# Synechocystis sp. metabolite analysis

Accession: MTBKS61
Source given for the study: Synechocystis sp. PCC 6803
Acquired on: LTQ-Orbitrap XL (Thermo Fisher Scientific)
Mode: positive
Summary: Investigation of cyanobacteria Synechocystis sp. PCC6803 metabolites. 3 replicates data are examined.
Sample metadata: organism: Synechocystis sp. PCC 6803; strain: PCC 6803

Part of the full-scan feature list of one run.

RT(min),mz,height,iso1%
23.67,1114.552,4.2e4,-
23.67,235.176,4.2e4,-
23.67,879.449,3.7e4,-
23.70,610.624,1.1e5,72
23.70,1168.290,5.4e4,-
23.73,658.127,7.5e4,-
23.73,437.098,7.0e4,-
23.73,235.185,5.4e4,-
23.73,810.950,5.4e4,-
23.76,857.428,1.9e5,85
23.76,916.700,1.7e5,56
23.76,1220.241,1.5e5,39
23.76,890.725,1.2e5,120
23.76,887.200,7.3e4,-
23.76,534.936,5.2e4,-
23.76,581.124,3.9e4,-
23.76,1424.069,3.8e4,-
23.79,307.057,2.3e5,26
23.79,333.539,2.2e5,-
23.79,307.109,2.2e5,26
23.79,307.116,1.4e5,-
23.79,307.051,1.4e5,-
23.79,152.584,1.1e5,-
23.79,484.102,8.8e4,-
23.79,613.661,8.3e4,-
23.79,1247.795,6.9e4,236
23.79,625.138,6.2e4,-
23.79,1039.566,5.9e4,137
23.79,613.123,5.6e4,-
23.79,1831.471,5.3e4,-
23.79,1258.285,5.3e4,-
23.79,613.234,5.0e4,-
23.79,607.579,5.0e4,-
23.79,1553.371,4.9e4,-
23.79,243.034,4.2e4,-
23.79,311.544,4.0e4,-
23.82,1225.646,2.4e5,111
23.82,1117.493,2.3e5,33
23.82,309.079,2.3e5,-
23.82,554.194,2.1e5,23
23.82,484.117,2.1e5,-
23.82,1226.646,2.0e5,-
23.82,1226.980,1.4e5,314
23.82,153.290,1.3e5,-
23.82,941.217,1.3e5,84
23.82,1236.302,1.2e5,145
23.82,307.596,1.1e5,59
23.82,215.049,1.1e5,-
23.82,319.062,9.6e4,-
23.82,1430.696,9.1e4,-
23.82,355.074,8.3e4,-
23.82,298.570,8.0e4,48
23.82,1039.250,7.9e4,-
23.82,1270.278,7.4e4,-
23.82,952.208,7.3e4,67
23.82,826.204,7.3e4,-
23.82,1161.241,6.7e4,-
23.82,1197.303,6.6e4,-
23.82,818.412,6.2e4,83
23.82,873.189,6.0e4,-
23.82,1152.764,5.9e4,134
23.82,711.137,5.7e4,-
23.82,1423.568,5.3e4,-
23.82,1252.770,4.8e4,106
23.82,624.140,4.7e4,-
23.82,738.102,4.2e4,-
23.82,1859.445,3.9e4,-
23.82,712.215,3.8e4,-
23.85,639.615,2.5e5,-
23.85,307.103,2.5e5,-
23.85,554.122,2.3e5,-
23.85,613.181,2.0e5,-
23.85,1021.261,2.0e5,137
23.85,930.728,1.8e5,75
23.85,613.131,1.8e5,-
23.85,632.133,1.7e5,68
23.85,666.071,1.6e5,-
23.85,968.224,1.2e5,68
23.85,1127.983,1.1e5,-
23.85,318.068,1.1e5,-
23.85,1227.812,1.0e5,125
23.85,1430.031,1.0e5,69
23.85,858.431,1.0e5,-
23.85,711.126,8.9e4,-
23.85,1837.465,7.9e4,123
23.85,1252.269,7.9e4,65
23.85,275.567,7.5e4,-
23.85,613.200,7.3e4,-
23.85,943.658,7.1e4,-
23.85,1222.776,5.7e4,87
23.85,326.558,5.4e4,-
23.85,1542.880,5.4e4,-
23.85,874.946,5.1e4,-
23.85,614.281,5.0e4,-
23.85,1104.706,5.0e4,-
23.85,296.124,4.9e4,-
23.85,613.098,4.9e4,-
23.85,1429.362,4.9e4,-
23.85,198.797,4.8e4,-
23.85,307.318,4.8e4,-
